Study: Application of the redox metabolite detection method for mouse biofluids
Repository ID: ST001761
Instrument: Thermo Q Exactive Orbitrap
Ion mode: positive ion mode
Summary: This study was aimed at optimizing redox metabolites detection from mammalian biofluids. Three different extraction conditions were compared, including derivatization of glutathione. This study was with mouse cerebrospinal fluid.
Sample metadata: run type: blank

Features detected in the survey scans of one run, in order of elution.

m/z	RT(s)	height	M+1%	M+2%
238.099	7	2.2e4	-	-
644.509	13	1.9e4	-	-
654.564	15	2.3e4	-	-
235.154	15	2.0e4	-	-
291.253	18	2.1e4	-	-
539.162	18	2.1e4	-	-
172.141	18	2.1e4	-	-
150.091	19	2.1e4	-	-
196.105	21	1.8e4	-	-
860.767	22	2.3e4	-	-
116.070	22	2.2e4	-	-
181.159	24	1.9e4	-	-
128.143	25	2.3e4	-	-
164.107	25	2.0e4	-	-
120.089	25	1.9e4	-	-
713.646	28	2.2e4	-	-
832.238	28	2.1e4	-	-
128.071	28	2.0e4	-	-
193.159	30	2.2e4	-	-
362.368	30	2.2e4	-	-
336.105	30	2.2e4	-	-
268.190	30	2.0e4	-	-
262.165	30	2.0e4	-	-
370.431	30	2.0e4	-	-
256.175	30	1.9e4	-	-
293.195	30	1.9e4	-	-
158.190	31	2.3e4	-	-
411.178	31	2.3e4	-	-
179.128	31	2.0e4	-	-
136.112	31	2.0e4	-	-
191.128	33	2.3e4	-	-
116.071	34	1.9e4	-	-
159.065	37	2.1e4	-	-
760.218	39	2.3e4	-	-
866.811	39	2.2e4	-	-
88.112	39	2.2e4	-	-
405.299	40	2.3e4	-	-
138.055	40	2.3e4	-	-
249.206	40	2.2e4	-	-
195.138	40	2.0e4	-	-
131.118	40	2.0e4	-	-
285.200	40	1.9e4	-	-
137.096	42	2.2e4	-	-
338.341	42	2.1e4	-	-
120.089	42	2.0e4	-	-
121.086	43	2.2e4	-	-
213.185	43	1.8e4	-	-
180.102	45	1.8e4	-	-
439.382	48	2.2e4	-	-
146.173	48	1.6e4	-	-
346.310	49	2.1e4	-	-
793.709	49	2.0e4	-	-
294.263	49	1.8e4	-	-
137.025	52	2.0e4	-	-
256.175	52	1.8e4	-	-
196.126	54	2.1e4	-	-
333.299	55	2.1e4	-	-
238.180	57	1.7e4	-	-
416.214	57	1.7e4	-	-
270.279	58	1.9e4	-	-
221.138	60	2.3e4	-	-
239.128	60	2.1e4	-	-
275.164	61	1.9e4	-	-
473.343	63	1.6e4	-	-
183.138	66	2.3e4	-	-
550.217	66	2.1e4	-	-
195.138	66	1.9e4	-	-
150.091	66	1.9e4	-	-
137.096	66	1.9e4	-	-
425.364	66	1.7e4	-	-
175.112	67	2.2e4	-	-
521.439	67	1.8e4	-	-
769.708	69	2.2e4	-	-
215.164	69	2.2e4	-	-
839.786	69	2.0e4	-	-
133.101	69	1.8e4	-	-
783.725	69	1.7e4	-	-
767.693	70	2.3e4	-	-
710.627	70	2.2e4	-	-
277.237	70	2.2e4	-	-
268.190	70	2.1e4	-	-
111.055	70	2.0e4	-	-
358.979	70	1.8e4	-	-
141.051	70	1.8e4	-	-
125.107	73	2.1e4	-	-
436.303	73	2.1e4	-	-
616.477	73	2.0e4	-	-
417.376	73	1.8e4	-	-
404.235	75	2.3e4	-	-
285.200	75	2.0e4	-	-
240.180	75	1.9e4	-	-
459.415	76	2.1e4	-	-
159.065	76	2.0e4	-	-
793.707	76	1.9e4	-	-
273.253	76	1.9e4	-	-
198.001	79	2.2e4	-	-
137.025	79	2.2e4	-	-
121.101	79	2.0e4	-	-
626.533	81	1.6e4	-	-
91.054	82	2.3e4	-	-
129.091	82	2.1e4	-	-
278.247	82	2.1e4	-	-
417.238	82	2.1e4	-	-
539.163	82	2.0e4	-	-
658.508	84	1.8e4	-	-
279.180	84	1.7e4	-	-
165.091	84	1.6e4	-	-
223.169	85	1.9e4	-	-
118.086	87	2.0e4	-	-
888.798	87	1.9e4	-	-
574.494	87	1.9e4	-	-
125.107	88	1.9e4	-	-
417.040	90	1.8e4	-	-
133.101	90	1.7e4	-	-
926.812	91	2.3e4	-	-
629.553	91	2.3e4	-	-
193.170	91	2.2e4	-	-
444.308	91	2.1e4	-	-
102.055	91	2.1e4	-	-
665.464	91	1.8e4	-	-
128.071	93	1.6e4	-	-
319.284	94	2.0e4	-	-
752.513	94	1.9e4	-	-
137.025	94	1.8e4	-	-
242.284	96	2.3e4	-	-
221.138	96	2.2e4	-	-
638.570	96	2.1e4	-	-
444.404	96	2.1e4	-	-
293.195	96	2.1e4	-	-
839.785	96	1.9e4	-	-
710.627	96	1.8e4	-	-
167.081	96	1.7e4	-	-
230.175	96	1.7e4	-	-
268.190	97	2.0e4	-	-
197.117	97	1.9e4	-	-
74.060	99	2.1e4	-	-
156.991	99	2.1e4	-	-
860.767	102	2.3e4	-	-
249.206	102	2.1e4	-	-
411.179	104	2.1e4	-	-
151.075	104	2.0e4	-	-
285.200	104	1.8e4	-	-
179.128	105	2.2e4	-	-
240.180	105	1.8e4	-	-
74.080	107	2.1e4	-	-
293.195	107	2.0e4	-	-
137.096	107	2.0e4	-	-
326.146	107	1.6e4	-	-
198.112	108	1.5e4	-	-
235.154	110	2.3e4	-	-
336.105	110	1.9e4	-	-
337.296	111	1.9e4	-	-
170.154	111	1.8e4	-	-
490.400	113	2.1e4	-	-
87.044	113	1.9e4	-	-
459.415	114	2.1e4	-	-
120.089	114	2.0e4	-	-
417.376	114	1.7e4	-	-
550.217	116	2.0e4	-	-
239.127	117	1.8e4	-	-
165.091	119	2.3e4	-	-
425.363	119	2.1e4	-	-
118.065	119	2.0e4	-	-
157.086	120	2.3e4	-	-
378.357	120	2.0e4	-	-
277.237	120	1.9e4	-	-
118.068	122	2.3e4	-	-
866.812	122	2.1e4	-	-
212.164	122	2.0e4	-	-
527.434	122	1.9e4	-	-
259.190	122	1.7e4	-	-
183.149	123	1.9e4	-	-
613.181	126	1.8e4	-	-
332.279	126	1.6e4	-	-
738.658	128	2.2e4	-	-
136.076	128	2.2e4	-	-
278.247	128	2.1e4	-	-
177.112	128	2.0e4	-	-
198.001	128	1.9e4	-	-
934.873	129	2.2e4	-	-
926.812	129	2.1e4	-	-
111.055	129	2.0e4	-	-
361.221	129	2.0e4	-	-
221.138	129	1.9e4	-	-
416.214	129	1.5e4	-	-
410.186	131	2.2e4	-	-
892.828	132	2.3e4	-	-
769.707	132	2.1e4	-	-
305.171	132	1.7e4	-	-
663.452	132	1.7e4	-	-
120.089	134	2.2e4	-	-
220.199	134	1.9e4	-	-
277.237	134	1.5e4	-	-
238.099	135	2.3e4	-	-
215.164	135	2.0e4	-	-
116.071	135	2.0e4	-	-
376.305	135	2.0e4	-	-
273.253	135	1.9e4	-	-
118.065	137	2.0e4	-	-
125.107	138	2.1e4	-	-
159.065	138	1.5e4	-	-
238.180	138	1.4e4	-	-
600.467	140	2.2e4	-	-
195.138	140	2.1e4	-	-
425.363	140	1.8e4	-	-
317.149	141	2.3e4	-	-
179.128	141	2.1e4	-	-
293.195	141	1.8e4	-	-
137.025	141	1.7e4	-	-
334.338	143	2.0e4	-	-
212.149	143	1.8e4	-	-
136.112	143	1.7e4	-	-
411.178	143	1.5e4	-	-
239.128	144	1.8e4	-	-
111.055	144	1.7e4	-	-
193.002	144	1.7e4	-	-
200.173	146	1.9e4	-	-
249.206	146	1.9e4	-	-
149.013	146	1.8e4	-	-
496.420	147	1.9e4	-	-
240.180	149	2.2e4	-	-
170.117	149	2.2e4	-	-
293.174	149	2.2e4	-	-
126.055	150	1.7e4	-	-
444.404	150	1.7e4	-	-
182.009	150	1.4e4	-	-
154.086	152	2.1e4	-	-
164.107	155	1.8e4	-	-
116.071	155	1.7e4	-	-
425.363	155	1.7e4	-	-
376.305	155	1.5e4	-	-
151.075	156	2.2e4	-	-
493.349	156	2.0e4	-	-
198.001	156	1.9e4	-	-
158.190	156	1.8e4	-	-
227.128	156	1.7e4	-	-
167.143	156	1.5e4	-	-
163.112	158	2.3e4	-	-
149.013	159	2.0e4	-	-
129.091	161	1.9e4	-	-
213.185	161	1.6e4	-	-
270.279	161	1.4e4	-	-
314.146	162	2.0e4	-	-
293.174	164	2.3e4	-	-
229.199	164	2.2e4	-	-
120.044	164	2.1e4	-	-
322.258	164	2.0e4	-	-
102.055	164	1.9e4	-	-
369.351	164	1.8e4	-	-
898.782	164	1.8e4	-	-
444.308	164	1.8e4	-	-
710.628	164	1.7e4	-	-
154.123	164	1.5e4	-	-
890.813	165	2.0e4	-	-
180.102	165	1.9e4	-	-
835.755	165	1.9e4	-	-
892.829	165	1.6e4	-	-
574.493	167	2.3e4	-	-
144.065	167	1.9e4	-	-
293.195	167	1.9e4	-	-
156.991	168	1.9e4	-	-
300.201	168	1.7e4	-	-
118.086	170	2.0e4	-	-
137.025	171	2.2e4	-	-
261.121	171	2.0e4	-	-
167.143	171	1.5e4	-	-
333.299	174	2.2e4	-	-
277.237	174	1.7e4	-	-
221.138	176	2.3e4	-	-
278.247	176	1.9e4	-	-
221.074	176	1.8e4	-	-
248.142	176	1.6e4	-	-
334.338	177	2.2e4	-	-
213.148	177	2.0e4	-	-
872.768	177	2.0e4	-	-
378.357	177	2.0e4	-	-
376.305	177	1.7e4	-	-
170.117	177	1.6e4	-	-
839.784	179	2.1e4	-	-
121.101	179	2.1e4	-	-
212.149	179	1.8e4	-	-
411.178	179	1.7e4	-	-
133.086	179	1.6e4	-	-
292.284	179	1.6e4	-	-
185.201	180	2.3e4	-	-
338.341	180	2.3e4	-	-
179.128	180	2.0e4	-	-
853.801	180	1.9e4	-	-
880.825	182	2.2e4	-	-
284.294	182	2.2e4	-	-
665.464	182	1.9e4	-	-
74.113	182	1.9e4	-	-
273.253	182	1.9e4	-	-
259.190	182	1.8e4	-	-
425.363	182	1.7e4	-	-
238.180	182	1.7e4	-	-
710.627	183	2.1e4	-	-
539.163	183	1.9e4	-	-
198.112	183	1.7e4	-	-
125.060	183	1.5e4	-	-
449.293	185	2.3e4	-	-
157.086	185	2.0e4	-	-
304.205	185	1.8e4	-	-
738.659	186	2.2e4	-	-
372.318	186	1.9e4	-	-
496.420	186	1.7e4	-	-
126.055	186	1.6e4	-	-
352.305	186	1.5e4	-	-
72.081	188	2.1e4	-	-
293.195	188	1.7e4	-	-
400.886	190	2.2e4	-	-
83.085	190	1.9e4	-	-
270.279	190	1.6e4	-	-
154.086	191	2.2e4	-	-
115.123	191	2.0e4	-	-
212.164	191	1.9e4	-	-
657.584	194	2.2e4	-	-
268.190	194	2.1e4	-	-
163.112	194	1.9e4	-	-
116.071	194	1.4e4	-	-
229.199	196	2.3e4	-	-
121.101	196	2.3e4	-	-
140.107	196	2.2e4	-	-
294.263	196	1.9e4	-	-
698.254	196	1.9e4	-	-
262.165	196	1.8e4	-	-
212.149	196	1.6e4	-	-
292.284	196	1.3e4	-	-
159.100	197	1.8e4	-	-
193.002	197	1.8e4	-	-
200.173	197	1.7e4	-	-
550.217	199	2.0e4	-	-
621.438	199	1.9e4	-	-
329.159	199	1.5e4	-	-
452.394	200	2.1e4	-	-
155.047	202	1.8e4	-	-
129.091	202	1.5e4	-	-
166.107	203	2.3e4	-	-
242.284	203	2.3e4	-	-
361.222	203	2.1e4	-	-
145.122	203	2.0e4	-	-
293.195	203	1.8e4	-	-
118.086	205	2.1e4	-	-
117.139	205	2.0e4	-	-
833.239	205	1.6e4	-	-
278.247	206	1.8e4	-	-
574.494	208	2.1e4	-	-
144.175	208	2.0e4	-	-
156.102	211	1.6e4	-	-
425.363	212	2.1e4	-	-
382.876	212	2.1e4	-	-
811.755	212	1.9e4	-	-
326.146	212	1.9e4	-	-
223.169	214	1.7e4	-	-
400.887	214	1.6e4	-	-
144.102	214	1.5e4	-	-
174.112	214	1.4e4	-	-
220.199	215	2.0e4	-	-
853.801	215	1.9e4	-	-
90.091	217	2.2e4	-	-
477.397	217	2.1e4	-	-
322.258	217	1.8e4	-	-
378.357	217	1.4e4	-	-
277.237	218	2.0e4	-	-
549.412	218	1.6e4	-	-
880.824	220	2.3e4	-	-
863.785	220	2.2e4	-	-
449.293	220	1.9e4	-	-
273.253	220	1.7e4	-	-
300.201	220	1.4e4	-	-
136.076	221	2.3e4	-	-
223.096	221	1.9e4	-	-
129.091	221	1.7e4	-	-
107.085	221	1.4e4	-	-
337.143	223	2.2e4	-	-
288.253	223	2.0e4	-	-
496.420	223	2.0e4	-	-
370.431	223	2.0e4	-	-
195.138	223	1.7e4	-	-
202.922	223	1.4e4	-	-
872.767	224	2.1e4	-	-
382.876	224	2.1e4	-	-
198.112	224	2.0e4	-	-
137.132	224	1.6e4	-	-
158.190	224	1.4e4	-	-
166.107	226	1.7e4	-	-
483.408	226	1.6e4	-	-
439.381	229	2.3e4	-	-
112.076	229	1.5e4	-	-
738.659	230	2.1e4	-	-
212.164	230	2.1e4	-	-
293.174	232	1.7e4	-	-
242.222	233	1.7e4	-	-
663.452	233	1.6e4	-	-
713.646	235	1.6e4	-	-
166.134	235	1.3e4	-	-
196.126	236	1.8e4	-	-
275.164	236	1.8e4	-	-
87.044	236	1.6e4	-	-
187.133	238	1.6e4	-	-
